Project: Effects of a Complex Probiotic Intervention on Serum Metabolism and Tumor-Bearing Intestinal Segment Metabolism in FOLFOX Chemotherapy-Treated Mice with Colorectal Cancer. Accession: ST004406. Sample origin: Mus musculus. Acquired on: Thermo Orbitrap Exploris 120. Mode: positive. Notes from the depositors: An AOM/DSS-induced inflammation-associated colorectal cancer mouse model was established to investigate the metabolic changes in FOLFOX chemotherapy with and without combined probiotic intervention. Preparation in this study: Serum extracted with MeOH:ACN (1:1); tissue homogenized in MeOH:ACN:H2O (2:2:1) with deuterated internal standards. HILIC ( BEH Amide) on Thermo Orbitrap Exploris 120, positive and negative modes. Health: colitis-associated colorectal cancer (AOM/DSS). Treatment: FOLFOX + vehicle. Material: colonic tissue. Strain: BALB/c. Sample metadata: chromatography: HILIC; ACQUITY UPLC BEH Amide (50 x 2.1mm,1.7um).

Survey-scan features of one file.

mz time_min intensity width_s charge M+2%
302.207 1.92 2.5e5 3 - -
148.075 1.92 1.7e5 5 - -
172.063 1.92 1.5e5 5 - -
204.076 1.92 1.4e5 17 - -
165.055 1.92 1.3e5 3 - -
332.096 1.93 1.3e6 4 1 -
772.386 1.93 1.3e6 3 1 -
138.043 1.93 1.3e6 5 - -
327.141 1.93 1.1e6 4 - -
574.316 1.93 8.2e5 3 - -
342.177 1.93 5.9e5 3 - -
505.203 1.93 5.5e5 3 - -
130.159 1.93 4.6e5 45 - -
788.358 1.93 4.6e5 3 - -
128.082 1.93 4.6e5 54 - -
312.216 1.93 4.2e5 2 - -
124.086 1.93 3.9e5 3 - -
380.130 1.93 3.8e5 5 - -
392.104 1.93 3.2e5 4 - -
351.078 1.93 3.1e5 8 - -
165.102 1.93 2.8e5 8 - -
661.304 1.93 2.6e5 3 - -
110.071 1.93 2.5e5 48 - -
119.035 1.93 2.4e5 4 - -
660.101 1.93 2.2e5 7 - -
295.165 1.93 2.1e5 7 - -
638.110 1.93 2.1e5 3 - -
619.158 1.93 1.7e5 3 - -
369.089 1.93 1.5e5 3 - -
167.154 1.93 1.5e5 7 - -
371.203 1.93 1.4e5 4 - -
165.138 1.93 1.3e5 40 - -
199.180 1.93 1.2e5 40 - -
530.357 1.94 1.1e6 3 - -
770.370 1.94 7.2e5 3 1 -
382.146 1.94 5.6e5 6 - -
357.188 1.94 4.9e5 7 - -
430.352 1.94 3.1e5 3 - -
542.261 1.94 2.7e5 3 - -
535.214 1.94 2.7e5 3 - -
211.039 1.94 1.7e5 5 - -
159.029 1.94 1.4e5 6 - -
431.130 1.94 1.3e5 6 - -
219.174 1.94 1.3e5 38 - -
249.087 1.94 1.3e5 12 - -
275.048 1.94 1.1e5 8 - -
128.143 1.95 9.1e5 19 1 -
390.161 1.95 2.8e5 5 - -
540.245 1.95 2.7e5 3 - -
404.142 1.95 2.4e5 5 - -
135.003 1.95 2.3e5 4 - -
392.184 1.95 2.3e5 3 - -
644.128 1.95 1.9e5 6 - -
313.124 1.95 1.4e5 5 - -
167.081 1.95 1.4e5 79 - -
195.149 1.95 1.2e5 7 - -
214.118 1.95 1.2e5 8 - -
177.138 1.95 1.0e5 38 - -
285.083 1.96 1.2e6 3 1 -
120.102 1.96 1.1e6 7 - -
500.274 1.96 7.7e5 2 - -
233.186 1.96 5.5e5 4 - -
153.040 1.96 5.3e5 3 - -
516.248 1.96 4.9e5 3 - -
377.145 1.96 4.1e5 3 - -
395.079 1.96 3.3e5 8 - -
411.057 1.96 2.9e5 8 - -
367.056 1.96 2.2e5 7 - -
291.091 1.96 2.2e5 7 - -
183.149 1.96 1.1e5 29 - -
452.394 1.96 8.7e4 21 - -
722.373 1.97 1.3e6 2 - -
108.055 1.97 1.1e6 25 - -
275.142 1.97 8.1e5 3 - -
504.342 1.97 7.3e5 3 - -
514.230 1.97 5.4e5 3 - -
307.062 1.97 4.8e5 7 - -
323.038 1.97 4.6e5 3 - -
436.282 1.97 4.4e5 3 - -
226.084 1.97 4.1e5 3 - -
313.052 1.97 3.0e5 9 - -
407.995 1.97 2.1e5 9 - -
381.125 1.97 2.1e5 7 - -
169.060 1.97 1.5e5 25 - -
195.011 1.97 1.4e5 8 - -
122.071 1.97 1.2e5 22 - -
139.123 1.97 1.0e5 36 - -
135.044 1.97 9.2e4 18 - -
310.201 1.98 7.6e5 3 - -
488.311 1.98 6.1e5 2 - -
248.168 1.98 3.1e5 2 - -
143.081 1.98 9.2e4 30 - -
185.071 1.98 8.1e4 6 - -
288.217 1.99 1.2e6 3 - -
452.277 1.99 1.0e6 3 1 -
107.049 1.99 9.1e5 12 - -
86.060 1.99 8.5e4 30 - -
392.021 2.01 7.5e5 11 - -
376.047 2.01 5.3e5 11 1 -
414.003 2.01 1.6e5 7 - -
150.055 2.01 1.2e5 35 - -
492.973 2.01 1.1e5 6 - -
233.092 2.01 9.9e4 13 - -
455.007 2.01 9.5e4 7 - -
429.977 2.01 9.5e4 8 - -
240.102 2.02 1.3e6 4 1 -
462.296 2.02 4.1e5 3 - -
454.327 2.02 2.9e5 4 - -
495.319 2.02 2.1e5 5 - -
476.999 2.02 1.6e5 8 - -
402.206 2.03 1.5e5 3 - -
135.091 2.04 2.8e5 15 - -
100.112 2.04 1.7e5 76 - -
198.062 2.05 5.9e5 4 - -
149.071 2.05 2.7e5 74 - -
172.083 2.05 1.7e5 5 - -
199.108 2.05 1.3e5 38 - -
302.207 2.05 1.3e5 3 - -
115.123 2.05 8.7e4 36 - -
286.201 2.06 3.4e5 4 - -
258.108 2.06 3.0e5 4 - -
155.118 2.06 2.7e5 41 - -
101.107 2.06 2.4e5 22 - -
168.065 2.06 1.2e5 35 - -
184.144 2.08 1.8e5 25 - -
112.058 2.08 1.7e5 36 - -
240.866 2.08 8.4e4 25 - -
136.940 2.08 7.8e4 7 - -
344.243 2.09 8.0e5 3 - -
288.192 2.10 6.5e5 4 - -
113.046 2.10 4.3e5 34 - -
274.201 2.10 3.7e5 4 - -
235.066 2.10 8.5e4 4 - -
273.048 2.11 6.0e5 4 - -
257.074 2.11 4.6e5 4 - -
332.070 2.11 1.6e5 3 - -
281.149 2.11 1.3e5 6 - -
370.259 2.11 1.3e5 3 - -
103.050 2.11 9.7e4 5 - -
426.321 2.12 6.1e5 4 1 -
267.134 2.12 4.8e5 3 - -
393.225 2.12 4.7e5 4 1 -
335.221 2.12 4.2e5 4 1 -
317.211 2.12 2.5e5 7 - -
146.092 2.12 1.7e5 13 - -
81.045 2.12 1.5e5 76 - -
532.229 2.12 1.4e5 3 - -
516.255 2.12 1.1e5 3 - -
298.114 2.12 1.0e5 3 - -
84.044 2.12 9.0e4 33 - -
306.091 2.14 4.5e5 4 - -
152.057 2.14 2.9e5 5 - -
216.113 2.14 2.2e5 5 - -
118.122 2.14 1.4e5 6 - -
268.104 2.14 1.1e5 9 - -
199.086 2.14 8.9e4 5 - -
163.050 2.15 1.0e6 37 - -
70.029 2.15 6.9e5 31 - -
87.055 2.15 4.0e5 34 - -
271.074 2.15 4.0e5 4 - -
148.039 2.15 3.7e5 36 - -
97.039 2.15 3.5e5 22 - -
224.892 2.15 2.0e5 12 - -
293.896 2.15 1.2e5 12 - -
192.944 2.15 1.2e5 12 - -
107.967 2.16 7.4e5 35 - -
123.941 2.16 6.0e5 32 - -
139.914 2.16 5.1e5 30 - -
208.918 2.16 2.5e5 13 - -
309.869 2.16 1.4e5 13 - -
144.927 2.16 1.0e5 23 - -
394.847 2.16 8.5e4 9 - -
330.227 2.17 1.8e5 4 - -
119.064 2.17 1.8e5 11 - -
203.139 2.19 1.3e6 3 - -
87.092 2.19 5.6e5 12 - -
222.087 2.19 3.7e5 9 1 -
103.061 2.19 3.2e5 24 - -
272.185 2.19 1.1e5 5 - -
164.053 2.19 9.2e4 34 - -
202.097 2.20 6.5e5 4 1 -
233.149 2.20 6.2e5 3 - -
185.071 2.20 5.0e5 4 - -
150.077 2.20 2.8e5 6 - -
179.118 2.20 2.0e5 79 - -
383.000 2.20 1.9e5 3 - -
237.123 2.20 1.7e5 3 - -
152.118 2.20 1.4e5 19 - -
430.012 2.20 1.3e5 4 - -
290.059 2.20 1.3e5 7 - -
368.022 2.20 1.3e5 3 - -
113.107 2.20 1.1e5 26 - -
180.102 2.20 1.0e5 17 - -
810.600 2.20 9.9e4 4 - -
304.031 2.20 9.2e4 3 - -
105.066 2.20 9.2e4 31 - -
716.435 2.20 9.0e4 12 2 -
424.064 2.20 8.5e4 3 - -
509.160 2.21 1.3e6 3 1 -
355.136 2.21 8.6e5 4 1 -
